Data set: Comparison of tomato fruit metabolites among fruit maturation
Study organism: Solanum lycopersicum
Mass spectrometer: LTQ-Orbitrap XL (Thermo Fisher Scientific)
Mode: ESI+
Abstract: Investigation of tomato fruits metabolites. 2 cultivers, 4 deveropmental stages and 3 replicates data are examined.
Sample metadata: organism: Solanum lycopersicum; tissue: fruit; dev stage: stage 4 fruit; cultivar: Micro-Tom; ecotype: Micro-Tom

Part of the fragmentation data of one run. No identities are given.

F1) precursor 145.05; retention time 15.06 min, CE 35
25-100%: 144.60

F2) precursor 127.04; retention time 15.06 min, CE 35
25-100%: 126.58

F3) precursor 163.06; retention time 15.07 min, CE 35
25-100%: 145.10, 160.95

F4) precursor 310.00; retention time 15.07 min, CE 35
25-100%: 263.72, 273.73, 264.80
5-25%: 267.70, 279.71, 222.76, 281.74, 154.87, 294.94, 199.83

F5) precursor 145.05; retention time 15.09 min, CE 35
25-100%: 144.53

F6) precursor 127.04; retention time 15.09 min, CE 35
25-100%: 126.65

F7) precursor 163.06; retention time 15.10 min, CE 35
25-100%: 162.57
5-25%: 163.54

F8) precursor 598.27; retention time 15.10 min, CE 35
25-100%: 248.49, 410.61, 392.60, 382.56, 400.62
5-25%: 230.47, 562.32, 418.34, 409.93, 364.63

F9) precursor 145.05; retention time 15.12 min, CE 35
25-100%: 142.03

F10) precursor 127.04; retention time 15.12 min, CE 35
25-100%: 126.60

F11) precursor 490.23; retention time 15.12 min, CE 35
25-100%: 472.27, 454.34, 188.62
5-25%: 224.66, 471.04, 452.74, 453.49
0-5%: 436.70, 206.72, 469.82

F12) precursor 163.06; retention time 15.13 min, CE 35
25-100%: 144.54

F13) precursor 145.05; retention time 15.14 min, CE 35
25-100%: 144.67

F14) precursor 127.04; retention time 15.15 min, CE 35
25-100%: 126.53

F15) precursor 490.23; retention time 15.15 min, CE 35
25-100%: 472.32, 454.40, 188.76
5-25%: 224.66, 453.69, 470.79, 436.59
0-5%: 452.75, 469.93, 206.75

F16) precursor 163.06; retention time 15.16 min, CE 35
25-100%: 144.57
0-5%: 159.95

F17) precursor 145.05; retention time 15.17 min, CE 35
25-100%: 144.58

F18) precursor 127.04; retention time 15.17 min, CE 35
25-100%: 126.67

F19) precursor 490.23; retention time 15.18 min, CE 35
25-100%: 472.24, 454.36, 188.70
5-25%: 224.72, 453.62, 471.06, 436.48
0-5%: 470.14, 452.70, 418.75

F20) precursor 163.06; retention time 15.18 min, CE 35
25-100%: 143.15

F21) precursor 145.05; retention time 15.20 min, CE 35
25-100%: 131.86

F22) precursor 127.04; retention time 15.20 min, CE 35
25-100%: 126.52

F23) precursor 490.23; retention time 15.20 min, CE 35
25-100%: 472.33, 454.27, 188.66
5-25%: 224.64, 471.18, 452.99, 436.76
0-5%: 470.56, 435.97, 248.60

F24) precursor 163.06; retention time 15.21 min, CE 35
25-100%: 144.56

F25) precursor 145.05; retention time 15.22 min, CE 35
25-100%: 144.56

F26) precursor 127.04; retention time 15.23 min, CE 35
25-100%: 98.87

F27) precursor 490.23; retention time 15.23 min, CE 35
25-100%: 472.15, 454.37, 188.70
5-25%: 224.66, 453.60
0-5%: 452.97, 436.65, 469.88, 206.78, 418.67

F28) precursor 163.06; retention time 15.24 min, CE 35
25-100%: 144.56

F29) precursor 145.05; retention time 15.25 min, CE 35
25-100%: 127.97

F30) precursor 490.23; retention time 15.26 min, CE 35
25-100%: 472.26, 454.23, 188.78
5-25%: 224.73, 471.13
0-5%: 436.70, 452.88, 469.99, 248.52, 435.81

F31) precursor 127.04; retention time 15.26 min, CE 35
25-100%: 126.48

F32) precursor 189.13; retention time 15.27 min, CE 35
25-100%: 170.80, 171.89

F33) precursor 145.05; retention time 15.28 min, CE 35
25-100%: 144.53

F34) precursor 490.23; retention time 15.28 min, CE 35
25-100%: 472.35, 454.21, 188.77
5-25%: 224.67, 471.45, 470.67, 453.17, 436.80
0-5%: 436.16, 418.76

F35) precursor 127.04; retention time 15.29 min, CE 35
25-100%: 126.62

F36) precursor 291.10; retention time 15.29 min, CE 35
25-100%: 273.72, 254.24, 244.80, 245.74, 246.76
5-25%: 186.99, 166.93, 174.84

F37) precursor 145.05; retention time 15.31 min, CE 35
25-100%: 144.66

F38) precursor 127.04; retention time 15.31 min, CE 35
25-100%: 126.60

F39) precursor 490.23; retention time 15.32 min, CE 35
25-100%: 472.46, 454.33, 188.65, 471.51
5-25%: 224.64, 453.06, 436.45
0-5%: 444.39, 248.56, 469.81

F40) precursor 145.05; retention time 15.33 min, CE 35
25-100%: 144.62

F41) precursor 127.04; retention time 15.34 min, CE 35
25-100%: 113.85, 124.98

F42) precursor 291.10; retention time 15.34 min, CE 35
25-100%: 273.77
0-5%: 232.92

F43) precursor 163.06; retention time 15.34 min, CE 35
25-100%: 162.53
5-25%: 163.54

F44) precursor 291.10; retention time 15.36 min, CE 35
25-100%: 273.81, 245.09
5-25%: 270.04, 247.94
0-5%: 228.92

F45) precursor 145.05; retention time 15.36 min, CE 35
25-100%: 144.54

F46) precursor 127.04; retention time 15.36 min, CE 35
25-100%: 126.48

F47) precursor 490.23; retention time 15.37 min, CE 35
25-100%: 472.36, 188.67, 453.98, 454.72
5-25%: 224.75, 444.58, 471.11, 436.20
0-5%: 452.80, 248.50

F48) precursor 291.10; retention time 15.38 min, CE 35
25-100%: 272.67
0-5%: 246.80

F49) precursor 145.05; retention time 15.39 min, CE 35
25-100%: 142.88

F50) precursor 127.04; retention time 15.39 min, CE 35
25-100%: 126.62

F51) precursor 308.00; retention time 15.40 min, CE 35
25-100%: 290.68

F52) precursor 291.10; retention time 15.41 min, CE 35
25-100%: 244.77, 158.81, 254.94, 213.91, 216.96
5-25%: 270.75, 245.74

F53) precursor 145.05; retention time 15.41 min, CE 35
25-100%: 144.66

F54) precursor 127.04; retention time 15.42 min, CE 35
25-100%: 126.48

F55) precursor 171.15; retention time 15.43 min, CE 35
25-100%: 147.86

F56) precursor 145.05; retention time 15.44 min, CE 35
25-100%: 144.62

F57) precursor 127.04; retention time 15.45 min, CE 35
25-100%: 126.56

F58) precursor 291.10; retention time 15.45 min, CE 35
25-100%: 273.63, 274.71
5-25%: 246.60, 256.24
0-5%: 256.99, 247.84, 220.65, 250.62, 261.84, 130.80

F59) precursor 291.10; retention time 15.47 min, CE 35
25-100%: 272.73
5-25%: 273.89

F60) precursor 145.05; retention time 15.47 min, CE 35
25-100%: 144.54

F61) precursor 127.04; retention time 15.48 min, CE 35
25-100%: 117.09

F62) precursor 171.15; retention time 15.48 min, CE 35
25-100%: 162.95

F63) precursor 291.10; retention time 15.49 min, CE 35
25-100%: 273.77
5-25%: 245.96, 244.93

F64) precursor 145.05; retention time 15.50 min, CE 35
25-100%: 144.66

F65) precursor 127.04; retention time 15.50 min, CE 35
25-100%: 126.51
0-5%: 127.51

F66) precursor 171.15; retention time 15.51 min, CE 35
25-100%: 170.66
0-5%: 171.59

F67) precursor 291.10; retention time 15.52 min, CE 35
25-100%: 246.89, 253.29, 288.81

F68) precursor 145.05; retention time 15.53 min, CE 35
25-100%: 144.66

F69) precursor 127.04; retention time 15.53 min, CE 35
25-100%: 126.49

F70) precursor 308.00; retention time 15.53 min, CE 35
25-100%: 290.70

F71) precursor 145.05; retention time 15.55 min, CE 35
25-100%: 144.55

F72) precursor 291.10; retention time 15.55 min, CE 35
25-100%: 272.68
0-5%: 245.78, 246.73, 254.80

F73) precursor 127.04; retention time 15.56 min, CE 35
25-100%: 126.62

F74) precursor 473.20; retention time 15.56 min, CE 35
25-100%: 454.41, 206.66
5-25%: 248.56, 436.55, 453.53
0-5%: 435.85, 224.60, 188.73, 230.52, 452.79

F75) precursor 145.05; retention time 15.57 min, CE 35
25-100%: 142.13

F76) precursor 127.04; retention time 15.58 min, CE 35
25-100%: 126.66

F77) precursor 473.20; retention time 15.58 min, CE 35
25-100%: 454.44, 206.68
5-25%: 248.53, 453.48, 436.43
0-5%: 224.73, 230.63, 188.70, 148.75, 418.51

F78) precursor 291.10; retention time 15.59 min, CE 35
25-100%: 272.64
5-25%: 273.75
0-5%: 270.71, 249.05, 255.72

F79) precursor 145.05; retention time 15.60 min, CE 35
25-100%: 96.88

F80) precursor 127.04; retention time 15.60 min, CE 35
25-100%: 126.49

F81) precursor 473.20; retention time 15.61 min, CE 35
25-100%: 454.36, 206.71
5-25%: 248.47, 436.56, 453.23
0-5%: 224.56, 230.39, 188.69, 452.15, 148.68

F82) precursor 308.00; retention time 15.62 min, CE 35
25-100%: 307.61
0-5%: 290.76, 265.81, 233.77, 280.78, 295.34, 287.88, 248.85

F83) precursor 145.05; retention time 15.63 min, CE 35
25-100%: 144.52

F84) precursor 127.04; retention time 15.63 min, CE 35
25-100%: 126.53

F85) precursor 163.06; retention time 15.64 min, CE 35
25-100%: 162.59

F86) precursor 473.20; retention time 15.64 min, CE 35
25-100%: 454.44, 206.64, 248.59
5-25%: 436.56, 453.56, 452.74
0-5%: 435.83, 224.67, 230.61, 188.73

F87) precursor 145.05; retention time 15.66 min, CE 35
25-100%: 144.69
0-5%: 93.92, 97.91

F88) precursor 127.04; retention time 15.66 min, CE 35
25-100%: 126.61

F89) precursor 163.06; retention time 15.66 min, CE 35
25-100%: 144.57
0-5%: 114.15

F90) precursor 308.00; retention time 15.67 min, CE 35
25-100%: 290.70
0-5%: 266.72, 209.97, 271.32, 281.95

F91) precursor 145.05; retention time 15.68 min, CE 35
25-100%: 140.90

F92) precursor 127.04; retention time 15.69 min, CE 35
25-100%: 126.70

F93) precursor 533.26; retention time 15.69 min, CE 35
25-100%: 370.60, 208.75
0-5%: 192.76, 352.67, 514.57

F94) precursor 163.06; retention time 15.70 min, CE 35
25-100%: 162.57
5-25%: 163.55

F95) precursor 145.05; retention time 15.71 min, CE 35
25-100%: 144.49

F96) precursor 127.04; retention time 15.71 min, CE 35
25-100%: 126.49

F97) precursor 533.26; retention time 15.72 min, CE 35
25-100%: 370.57, 208.70
0-5%: 514.70, 192.75

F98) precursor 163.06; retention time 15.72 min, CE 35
25-100%: 144.63

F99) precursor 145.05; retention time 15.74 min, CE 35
25-100%: 144.50

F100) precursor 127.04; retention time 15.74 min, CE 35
25-100%: 126.66

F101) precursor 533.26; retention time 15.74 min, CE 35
25-100%: 370.62, 208.69
5-25%: 369.98
0-5%: 192.81

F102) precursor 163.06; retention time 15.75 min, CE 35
25-100%: 161.10

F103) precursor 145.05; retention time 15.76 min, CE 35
25-100%: 144.50

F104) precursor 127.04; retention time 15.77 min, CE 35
25-100%: 126.60

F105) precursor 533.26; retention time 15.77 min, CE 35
25-100%: 370.57
5-25%: 208.69
0-5%: 192.81, 514.65

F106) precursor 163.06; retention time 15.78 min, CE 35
25-100%: 162.56

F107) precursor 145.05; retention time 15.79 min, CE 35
25-100%: 144.56

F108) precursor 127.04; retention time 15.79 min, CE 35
25-100%: 126.52

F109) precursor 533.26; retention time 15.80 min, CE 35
25-100%: 370.54
5-25%: 208.76
0-5%: 192.77, 514.72

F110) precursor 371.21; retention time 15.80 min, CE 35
25-100%: 208.57
5-25%: 258.67, 352.79, 150.72
0-5%: 352.17, 342.71, 226.94

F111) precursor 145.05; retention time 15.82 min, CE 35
25-100%: 141.11

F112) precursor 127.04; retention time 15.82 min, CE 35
25-100%: 86.95

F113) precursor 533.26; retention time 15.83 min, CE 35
25-100%: 370.54
5-25%: 208.77
0-5%: 192.75

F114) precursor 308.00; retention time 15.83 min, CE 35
25-100%: 298.17, 122.88, 217.75, 273.85, 243.73, 261.79, 235.09, 287.06

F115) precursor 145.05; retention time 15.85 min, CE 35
25-100%: 141.98

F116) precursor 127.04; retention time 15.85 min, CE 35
25-100%: 126.66
0-5%: 116.87

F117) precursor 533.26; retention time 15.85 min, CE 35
25-100%: 370.53
5-25%: 208.71
0-5%: 514.70, 352.58

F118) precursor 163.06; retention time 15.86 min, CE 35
25-100%: 162.58
